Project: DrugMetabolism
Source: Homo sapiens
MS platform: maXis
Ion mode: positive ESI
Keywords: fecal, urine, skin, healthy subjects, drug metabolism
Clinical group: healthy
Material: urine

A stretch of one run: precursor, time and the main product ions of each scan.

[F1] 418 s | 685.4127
98.9895	4;
114.0554	6;
119.9552	6;
146.1043	6;
149.1033	5;
154.0935	5;
183.1049	6;
198.1835	5;
229.0030	6;
240.0872	7;
337.1103	18;
370.0645	5;
397.2212	5;
401.1377	6;
402.1219	4;
424.1531	9;
432.7701	4;
443.8260	5;
445.8457	7;
457.2016	10;
485.8271	5;
513.2570	21;
513.9706	5;
516.2760	5;
561.1049	5;
569.3176	41;
570.3223	14;
610.4387	5;
619.0335	5;
623.5862	5;
625.3773	100;
626.3856	41;
629.3176	5;
630.0500	5;
666.4570	5;
682.4427	5

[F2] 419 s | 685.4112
223.0771	6;
296.1858	6;
298.0858	14;
299.0612	6;
307.9937	5;
337.1029	7;
346.0745	5;
353.3057	5;
378.9488	5;
391.9585	5;
401.1394	8;
402.1263	7;
426.7996	5;
434.7619	5;
444.2373	5;
457.1946	17;
479.2601	5;
493.3137	6;
497.1167	5;
513.2537	29;
513.3069	5;
514.2630	8;
515.2653	7;
528.1893	5;
569.3298	15;
570.3218	11;
571.3300	6;
571.3822	5;
600.8178	6;
625.3080	6;
625.3796	100;
626.3841	37;
627.3885	8;
628.3926	8;
644.6159	7;
644.9898	6

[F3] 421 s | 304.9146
109.0995	5;
114.0589	6;
149.9418	6;
158.0084	6;
167.9642	6;
169.9495	5;
191.8876	6;
193.9024	6;
202.8912	6;
208.8818	5;
209.1124	5;
209.8755	12;
211.8939	6;
218.8867	8;
227.1290	6;
232.8834	13;
234.8896	14;
235.8748	6;
235.8891	6;
236.0027	6;
236.8938	12;
237.8930	6;
252.9017	30;
254.9055	14;
261.8943	8;
262.8911	34;
264.8913	9;
270.9144	7;
275.1667	8;
280.9018	100;
282.9017	19;
283.8948	11;
291.0020	7;
298.9121	31;
300.9055	6;
303.1458	20

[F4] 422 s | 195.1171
89.0538	18;
90.0567	10;
107.0665	8;
133.0819	40;
136.0425	6;
146.9593	5;
147.1159	5;
152.9316	19;
154.9279	25;
170.9460	30;
171.9434	6;
172.9363	7;
175.0818	6;
188.9599	7;
195.1205	100

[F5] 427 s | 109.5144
78.9923	15;
79.9940	3;
86.9988	5;
88.0012	50;
97.0058	100;
98.0011	4;
100.0077	4;
104.0127	4;
106.0095	41

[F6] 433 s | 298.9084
89.0520	65;
113.0554	62;
134.0835	40;
136.9775	48;
139.9698	55;
154.9296	72;
169.1268	52;
176.0904	52;
188.1092	67;
197.0651	52;
223.1977	50;
235.9196	48;
237.9781	70;
239.1720	77;
243.8722	65;
248.8923	42;
253.1740	52;
258.0978	45;
265.0183	60;
275.0006	48;
276.8799	45;
283.1736	100;
297.1836	70

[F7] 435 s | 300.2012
85.0967	54;
89.0547	100;
133.9195	32;
177.1116	63;
187.0275	56;
231.0290	37;
234.9126	27;
239.1456	27;
240.1539	39;
241.1507	61;
252.9708	36;
253.1720	47;
259.9204	36;
281.2534	32;
282.0237	39;
283.2239	51

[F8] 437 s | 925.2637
223.0613	21;
225.0363	8;
266.9872	14;
267.0069	17;
283.0475	9;
285.0140	14;
297.0882	12;
299.0361	11;
299.0575	13;
299.0855	10;
300.0673	11;
301.0551	8;
355.0696	90;
356.0739	27;
357.0746	19;
357.1196	9;
358.1032	8;
359.0300	25;
371.0271	10;
371.1007	100;
372.1048	27;
373.1029	36;
389.1152	11;
414.9395	8;
429.0911	67;
430.0893	16;
445.1207	32;
446.1214	15;
447.1016	12;
448.1288	11;
503.1164	18;
519.1523	21;
521.1343	10;
539.9775	9;
842.8271	8;
925.2753	15

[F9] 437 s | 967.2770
149.0447	14;
191.0758	13;
221.0820	15;
223.0608	16;
225.0510	13;
239.0919	14;
267.0065	14;
281.0523	10;
295.1018	20;
297.0854	25;
299.0619	34;
341.0137	10;
355.0693	87;
356.0705	41;
357.0712	25;
359.0265	36;
360.0263	11;
361.0207	10;
371.1018	74;
372.0995	27;
373.0855	22;
429.0911	100;
430.0895	31;
431.0876	16;
445.1216	40;
446.1164	15;
447.1161	14;
463.1362	10;
489.0626	12;
503.1095	10;
504.1170	10;
577.1376	15;
889.2414	9;
890.2330	17;
951.2365	14;
952.2497	11

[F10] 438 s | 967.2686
149.0446	7;
223.0639	12;
225.0446	12;
239.0896	20;
266.9980	7;
281.0542	17;
285.0095	11;
297.0855	19;
299.0600	48;
301.0543	8;
341.0151	11;
342.9942	7;
355.0715	88;
356.0659	24;
357.0731	19;
358.0632	8;
359.0360	27;
360.0346	8;
371.1023	55;
372.1051	36;
373.0963	22;
415.0382	8;
429.0871	100;
430.0888	14;
431.0823	21;
432.0911	7;
445.1193	40;
446.1182	33;
447.1205	9;
503.1119	10;
520.1287	7;
578.1373	7;
651.1457	10;
890.2217	6;
949.2813	12;
950.2661	6

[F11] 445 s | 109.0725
108.0561	10;
108.0821	13;
109.0212	4;
109.0416	6;
109.0723	100

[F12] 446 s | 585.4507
83.0189	12;
137.0159	11;
151.1238	20;
177.1195	8;
178.0751	10;
205.9704	9;
209.9159	8;
255.0354	10;
269.9551	13;
301.8201	11;
328.9929	13;
335.8185	9;
347.1041	9;
367.8547	8;
372.7596	13;
408.6812	8;
410.8495	12;
411.9804	8;
415.0042	11;
415.1739	9;
542.9133	7;
558.0163	8;
561.7290	11;
562.9830	7;
565.4558	9;
582.0299	10;
585.4568	100

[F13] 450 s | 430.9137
90.9707	24;
158.9595	16;
226.1066	4;
226.9513	100;
227.0481	3;
227.9531	7;
239.1074	5;
294.0783	4;
294.9358	3;
298.1193	7;
305.8180	3;
323.0618	4;
337.0746	6

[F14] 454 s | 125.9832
84.0519	2;
84.9329	3;
84.9546	100;
90.9436	6;
99.9439	4;
102.9656	7;
108.9582	3;
112.9599	3;
113.0336	3;
115.0151	2;
115.9389	21;
116.9684	12;
117.9546	5

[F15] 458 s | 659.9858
84.9551	7;
210.9659	10;
227.9288	7;
232.9190	7;
237.9052	7;
249.0082	9;
250.9196	8;
254.9491	10;
305.9210	7;
361.2776	10;
386.7955	11;
488.7731	9;
500.6982	9;
533.7826	7;
549.7538	8;
554.0638	8;
555.0154	8;
555.2554	8;
559.5815	7;
561.3474	7;
567.1000	7;
568.5362	7;
570.2234	8;
574.3876	9;
575.8930	8;
581.0448	8;
582.2238	8;
593.3633	8;
594.4216	10;
595.4557	10;
618.6409	9;
622.0289	10;
632.5656	13;
634.6957	8;
657.7595	8;
659.9886	100
